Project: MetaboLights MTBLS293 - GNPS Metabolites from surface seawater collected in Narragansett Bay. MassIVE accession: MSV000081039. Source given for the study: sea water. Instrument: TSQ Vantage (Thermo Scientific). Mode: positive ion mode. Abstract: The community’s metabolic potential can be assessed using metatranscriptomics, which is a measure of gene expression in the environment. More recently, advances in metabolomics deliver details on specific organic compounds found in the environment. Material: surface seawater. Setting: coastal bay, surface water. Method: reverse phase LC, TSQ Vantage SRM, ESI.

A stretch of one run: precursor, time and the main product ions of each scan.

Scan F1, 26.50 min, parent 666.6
strong (>30%): 606.3 607.4
medium (5-30%): 271.1 340.0 348.2 354.1 394.2 408.2 470.4 528.7 530.5 546.2 547.3 555.4 564.8 567.7 584.8 598.2 604.7 617.3 623.3 630.2 634.0 648.6 649.2 666.5
weak (<5%): 360.9 532.2

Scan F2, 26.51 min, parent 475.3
strong (>30%): 475.3
weak (<5%): 147.0 295.2 297.0 328.9 337.3 349.1 394.4 408.3 414.5 415.3 416.0 417.2 431.2 431.9 433.2 433.7 434.4 435.3 457.3 458.3 459.3

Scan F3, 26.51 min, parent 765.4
strong (>30%): 645.2 705.3
medium (5-30%): 509.4 585.3 686.2 755.7
weak (<5%): 252.2 351.2 465.1 492.7 497.1 499.7 525.6 553.5 560.9 586.9 595.2 612.6 623.7 628.9 661.3 682.5 692.7 712.0 719.5

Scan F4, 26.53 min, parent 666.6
strong (>30%): 607.3 608.0
medium (5-30%): 286.3 355.4 394.7 410.1 463.0 482.6 531.7 547.5 582.0 583.3 595.7 600.2 621.6 625.9 631.2 648.4
weak (<5%): 223.4 235.4 287.9 389.6 406.5 413.9 479.1 548.2 585.1 649.6

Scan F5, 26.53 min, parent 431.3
strong (>30%): 413.3
medium (5-30%): 362.8 371.2 431.3
weak (<5%): 227.1 249.3 265.3 291.3 293.4 295.0 299.7 326.8 332.2 334.4 346.4 357.1 373.2 385.2 402.4 405.2 412.4 414.5

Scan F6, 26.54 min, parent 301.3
strong (>30%): 173.0 255.1 259.0 283.2 301.2
medium (5-30%): 97.0 101.0 104.9 108.8 143.1 161.1 171.1 175.1 185.1 193.1 217.3 227.1 233.3 241.0 245.6 256.2 259.7 299.7
weak (<5%): 147.1 229.3 230.5 274.2 287.0

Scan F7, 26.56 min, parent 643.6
strong (>30%): 259.0 286.1 293.0 320.1 332.2 365.5 444.8 446.4 460.1 489.1 507.2 523.4 538.4 540.7 556.0 559.4 572.3 574.7 579.0 583.2 600.5 601.1 603.6 604.7 607.4 609.9 625.3 643.7

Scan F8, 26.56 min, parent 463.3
strong (>30%): 337.2 445.1 463.3
medium (5-30%): 235.1 243.2 257.3 295.1 296.2 315.3 338.0 347.4 364.0 377.2 380.2 381.2 382.4 391.2 401.2 403.4 419.2 421.3 428.1 435.3
weak (<5%): 186.2 199.2 241.3 404.7 434.8

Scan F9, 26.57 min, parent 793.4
strong (>30%): 733.3
medium (5-30%): 673.3 708.5 793.5
weak (<5%): 265.3 271.2 288.2 377.2 469.4 500.2 515.2 537.4 635.3 646.4 653.0 724.8 729.3 730.5 731.5 733.9 746.8 750.8 775.6

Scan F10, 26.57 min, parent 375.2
strong (>30%): 213.0 357.1 375.3
medium (5-30%): 119.0 200.1 205.2 208.2 209.2 210.2 215.2 229.1 233.0 241.1 247.3 249.0 259.8 287.7 306.9 316.1 325.2 328.9 333.1 334.3 345.1 347.4 356.4 358.2 365.8

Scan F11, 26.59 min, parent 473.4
strong (>30%): 295.1 413.3 431.3
medium (5-30%): 430.4 454.4 455.3 473.4
weak (<5%): 135.0 216.3 270.2 277.2 304.9 311.2 337.3 346.6 372.3 377.2 390.3 392.0 402.4 403.3 405.2 409.0 414.3 416.5 428.2 429.5 453.5

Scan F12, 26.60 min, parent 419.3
strong (>30%): 293.1 401.2 419.4
medium (5-30%): 133.0 142.0 188.9 199.3 208.2 227.3 265.1 270.1 294.4 295.4 296.3 325.3 333.1 338.2 357.2 361.0 362.1 373.1 376.2 378.1 383.4 390.5 399.7 402.2 403.4

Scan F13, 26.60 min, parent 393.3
strong (>30%): 281.3 393.3
medium (5-30%): 226.1 285.2 325.3 327.2
weak (<5%): 147.1 150.1 161.4 169.0 191.0 203.2 233.2 249.0 269.2 277.1 309.3 312.1 322.2 333.3 351.5 352.3 358.5 365.1 375.2 376.3 378.5 379.1

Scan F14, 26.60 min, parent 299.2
strong (>30%): 281.2 299.2
medium (5-30%): 94.9 108.9 129.0 137.0 143.0 145.0 151.1 171.2 175.2 185.0 189.1 193.1 197.1 203.4 215.3 229.2 247.3 253.1 256.8 257.4 269.0 271.1 282.1 283.2 284.1 285.0

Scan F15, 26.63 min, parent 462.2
strong (>30%): 295.1
medium (5-30%): 337.1 380.4 402.3 443.3 462.3
weak (<5%): 179.3 209.5 220.3 255.1 284.1 292.5 309.2 311.3 329.3 391.8 392.5 403.6 406.0 416.2 417.4 419.1 428.3 430.3 433.0 434.3 444.1 445.4

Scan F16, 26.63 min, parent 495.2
strong (>30%): 383.1 453.2 495.4
medium (5-30%): 317.2 328.3 333.0 334.1 335.1 368.7 435.2 449.3 453.8 476.5 477.4
weak (<5%): 157.0 289.1 293.2 305.3 353.2 375.1 393.2 405.2 407.1 411.2 421.4 437.2 439.3 445.2

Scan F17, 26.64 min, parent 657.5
strong (>30%): 319.1 551.4 657.2
medium (5-30%): 194.3 267.2 284.2 287.3 292.4 306.9 375.3 391.0 399.2 443.5 457.3 464.3 480.2 519.1 529.6 539.6 552.4 555.7 571.2 584.3 589.8 610.3 624.4 625.2 639.5

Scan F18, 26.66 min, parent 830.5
strong (>30%): 285.4 812.0 812.6 813.2 830.6
medium (5-30%): 410.2 475.5 511.2 534.4 569.5 574.6 576.1 603.5 624.8 639.4 656.8 688.7 748.6 770.4 772.1 775.6 776.5 795.6 798.4 802.1
weak (<5%): 429.1 529.3 650.1

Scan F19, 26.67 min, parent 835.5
strong (>30%): 609.3 775.5 835.3
medium (5-30%): 248.1 365.5 399.4 434.2 479.2 518.0 538.4 547.3 549.3 550.9 581.3 598.3 655.5 668.6 698.7 699.3 701.8 747.4 753.1 774.7 792.9 817.3
weak (<5%): 414.0 767.1 778.7

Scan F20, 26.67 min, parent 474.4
strong (>30%): 413.3 414.3 431.2 457.4
medium (5-30%): 277.1 295.1 296.2 429.5 431.9 432.4 455.5 456.4 474.4
weak (<5%): 135.0 136.0 260.0 293.1 321.1 325.0 360.4 362.4 396.5 416.1 421.5 438.5 442.2 454.9 465.1

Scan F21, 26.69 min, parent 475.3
strong (>30%): 475.3
medium (5-30%): 414.2 457.3
weak (<5%): 277.1 295.3 365.3 392.2 394.3 415.2 417.3 431.3 431.9 432.4 433.5 454.9 456.4 458.3 458.9

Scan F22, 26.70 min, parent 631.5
strong (>30%): 319.2 375.4 511.5 571.3 572.1 613.3 631.5
medium (5-30%): 261.1 321.2 343.2 346.1 366.4 443.0 463.5 475.1 476.4 490.4 515.6 517.4 526.2 531.4 544.3 560.7 563.2 589.4 590.3 602.9 612.6

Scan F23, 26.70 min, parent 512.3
strong (>30%): 334.0 430.2 493.8 512.3
medium (5-30%): 187.2 201.2 248.3 304.0 320.1 351.8 362.0 362.6 366.9 397.3 407.4 425.3 428.3 429.2 444.0 444.6 453.2 461.2 466.1 467.4 468.4 470.5 473.9 495.3

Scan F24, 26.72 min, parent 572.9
strong (>30%): 318.9
medium (5-30%): 316.9 317.9 537.3 544.6 554.7
weak (<5%): 257.5 289.2 305.0 312.4 334.1 354.2 384.8 394.5 403.2 406.3 441.1 465.1 467.1 468.5 470.5 472.3 501.4 510.2 527.1 528.2 538.2 553.9

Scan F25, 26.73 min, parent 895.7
strong (>30%): 895.6
medium (5-30%): 775.3 835.6
weak (<5%): 417.0 545.2 561.8 623.4 639.7 774.8 819.5 848.2 875.5 877.1 877.7

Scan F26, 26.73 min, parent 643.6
strong (>30%): 307.1 353.5 415.0 473.5 525.7 532.5 535.5 562.0 567.2 580.7 585.3 599.4 601.7 614.3 627.1
medium (5-30%): 247.2 296.5 345.9 346.4 440.6 451.2 501.0 521.4 563.2 571.7 575.2 575.8 587.3

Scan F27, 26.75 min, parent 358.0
strong (>30%): 316.9
medium (5-30%): 276.2 339.2 358.3
weak (<5%): 267.3 290.4 310.3 311.6 316.3 340.3 342.2

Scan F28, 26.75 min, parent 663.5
strong (>30%): 551.2 607.2
medium (5-30%): 292.8 309.6 312.5 362.6 365.2 380.0 385.2 390.7 477.6 507.6 511.9 521.4 522.5 531.1 533.5 539.0 561.0 563.4 576.5 603.3 604.3 604.9 606.0 619.5 645.0 646.4

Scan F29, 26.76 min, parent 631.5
strong (>30%): 375.5 444.7 449.3 574.3 614.2 631.6
medium (5-30%): 319.1 319.9 320.4 331.2 354.2 374.2 420.4 497.1 505.0 507.1 513.3 520.5 527.2 555.1 572.4 573.6 575.5 586.5 597.2 600.2 609.2 615.2

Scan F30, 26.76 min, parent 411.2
strong (>30%): 369.2 370.0
weak (<5%): 286.2 307.1 327.6 328.3 330.3 371.1 384.3 393.1 394.3 411.3

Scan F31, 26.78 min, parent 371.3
strong (>30%): 128.9 147.0 240.9 259.0
medium (5-30%): 111.0 237.4 258.5 289.4 303.2 329.0 340.3 353.1 354.1 371.3
weak (<5%): 177.0 225.1 227.1 245.0 261.2 261.9 265.0 283.0 326.0 328.0 330.1 334.7 337.3 343.4

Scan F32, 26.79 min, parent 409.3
strong (>30%): 281.3 297.2 353.3 391.2 409.2
medium (5-30%): 148.2 171.1 241.8 260.7 262.4 272.9 305.1 310.4 311.3 323.3 339.5 340.9 349.1 351.2 363.3 366.2 366.9 376.2 379.5 390.5 392.2
weak (<5%): 147.2 307.2

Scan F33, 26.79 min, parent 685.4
strong (>30%): 253.0 260.1 331.4 332.3 389.3 401.0 434.0 497.2 500.7 549.8 559.6 566.3 586.5 604.6 607.7 615.9 618.5 623.6 643.4 650.1 651.4 667.5 668.3 669.2
medium (5-30%): 373.1 506.2 550.7 621.4

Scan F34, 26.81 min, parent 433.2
strong (>30%): 391.3 414.3 415.2 433.3
medium (5-30%): 216.1 221.1 282.4 293.0 312.9 318.3 322.1 332.4 333.3 335.3 347.9 348.4 353.3 365.1 369.1 373.3 375.4 383.2 387.4 388.2 392.2 395.2 404.1 409.8

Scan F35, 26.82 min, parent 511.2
strong (>30%): 333.1 349.0 361.3 365.1 379.9 406.4 412.4 428.5 429.2 431.2 492.5 493.3 511.5
medium (5-30%): 263.1 273.4 316.0 344.3 374.8 378.0 382.3 430.4 444.4 453.5 465.6 468.3 474.1 475.4 495.3

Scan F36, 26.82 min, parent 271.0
strong (>30%): 225.8
medium (5-30%): 271.1
weak (<5%): 109.0 115.0 149.5 165.2 166.0 175.1 200.3 214.0 225.0 227.1 228.0 252.2 253.1 254.2

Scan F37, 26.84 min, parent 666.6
strong (>30%): 606.5 607.4
medium (5-30%): 234.4 241.2 349.3 382.9 401.5 423.4 485.3 487.1 494.2 519.1 537.9 546.4 547.4 553.3 582.7 593.7 603.3 605.3 608.5 609.4 621.9 623.4 629.9 636.9 648.3 666.5

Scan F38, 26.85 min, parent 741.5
strong (>30%): 244.3 351.3 411.2 439.1 563.0 723.1 724.4 741.6
medium (5-30%): 284.3 312.8 372.4 422.3 501.7 512.1 531.3 541.4 576.8 600.5 613.5 639.4 655.0 671.5 672.4 681.7 690.7 695.5 705.4
weak (<5%): 266.2

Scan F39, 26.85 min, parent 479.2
strong (>30%): 367.2 396.3 410.9 461.2 479.4
medium (5-30%): 141.1 285.1 300.0 318.1 353.3 379.2 381.4 397.2 398.3 419.3 420.2 422.5 433.2 434.4 435.3 437.2 438.0 450.3 460.0 460.5 462.1 464.3 469.0

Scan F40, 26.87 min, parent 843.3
strong (>30%): 433.1 843.1
weak (<5%): 401.3 432.3 433.7 482.8 489.5 495.4 623.0 655.3 722.4 780.3 781.3 782.9 797.4 807.1 825.0

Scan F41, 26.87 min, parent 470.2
strong (>30%): 411.2 470.5
medium (5-30%): 202.4 363.3 387.2 427.3 441.5 451.2 452.3 453.3
weak (<5%): 208.5 292.1 302.3 303.1 315.0 355.2 365.3 368.2 373.3 389.2 395.9 401.2 408.2 409.7 424.1 425.2 429.2 450.2

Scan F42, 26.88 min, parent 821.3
strong (>30%): 327.1 369.1 411.1 761.4
medium (5-30%): 431.7 685.7 701.5 760.5 797.8 821.6
weak (<5%): 285.4 309.1 381.4 410.3 453.4 524.0 532.6 546.7 579.4 639.5 670.4 681.0 684.4 751.5 752.7 788.4 790.0 802.9

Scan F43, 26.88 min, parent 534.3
strong (>30%): 411.2
medium (5-30%): 214.2 242.9 265.3 327.1 379.1 409.3 429.2 431.1 436.3 447.3 448.3 452.6 456.1 464.8 473.2 476.0 483.4 487.5 489.1 499.0 507.2 515.2 516.5 517.2 518.1 525.1 534.4

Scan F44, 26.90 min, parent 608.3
strong (>30%): 198.1 411.1
medium (5-30%): 284.0 311.2 474.6 489.3 526.4 527.3 547.4 548.1 548.6 549.2 589.6 590.4 591.2 608.3
weak (<5%): 260.2 265.3 380.1 452.3 465.4 476.4 487.4 495.3 504.1 575.4 577.2 581.3

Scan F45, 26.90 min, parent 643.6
strong (>30%): 461.4 574.9 625.3
medium (5-30%): 204.2 246.9 275.3 338.0 399.2 417.1 431.4 438.7 449.2 486.0 506.9 507.7 513.3 517.5 546.4 558.8 581.5 583.5 597.4 599.1 608.5 615.2 624.7 626.6 643.3

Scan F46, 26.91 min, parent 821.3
strong (>30%): 327.2 369.2 411.2 412.2 761.5
medium (5-30%): 328.1 345.5 370.2 505.4 515.3 641.4 701.4 762.6 786.5 804.3
weak (<5%): 229.0 391.2 466.4 506.3 521.3 525.7 559.8 692.2 701.9 739.5 753.8 776.5 794.3

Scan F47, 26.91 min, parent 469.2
strong (>30%): 401.1 409.2 451.3 469.4
medium (5-30%): 227.1 262.0 271.4 274.2 289.1 306.0 307.0 338.1 341.5 356.2 357.3 378.4 381.2 386.4 401.9 411.0 424.5 426.6 428.1 434.5 436.2 450.2 450.7 452.4

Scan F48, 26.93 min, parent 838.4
strong (>30%): 777.4 778.4 838.4
medium (5-30%): 348.3 597.1 609.6 611.5 702.0 718.8 733.7 774.5 820.0
weak (<5%): 325.2 363.2 427.2 479.8 581.5 597.7 635.7 653.6 671.4 692.7 701.3 726.3 752.2 779.3 795.8 810.0

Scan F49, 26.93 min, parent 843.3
strong (>30%): 433.1 434.1
medium (5-30%): 262.1 355.3 670.3 741.4 826.1
weak (<5%): 367.3 377.4 410.4 473.2 482.5 513.3 529.6 587.4 629.5 656.4 673.4 716.0 783.8 799.5 802.6

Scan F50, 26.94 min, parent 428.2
strong (>30%): 412.2
medium (5-30%): 410.2 411.2 428.3
weak (<5%): 129.0 139.7 140.2 176.1 212.4 233.9 263.4 269.9 290.2 293.2 301.1 315.1 330.5 340.9 360.7 361.5 371.2 379.5 385.0 386.3 387.4 401.4 412.9 414.2

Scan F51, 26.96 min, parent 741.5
strong (>30%): 255.2 305.3 345.2 489.2 561.3 592.1 605.7 614.2 637.3 642.1 644.4 682.4 700.6 724.4 725.4
medium (5-30%): 239.1 246.2 373.4 433.2 469.3 549.3 556.5 574.4 579.2 581.5 601.6 643.3 679.5
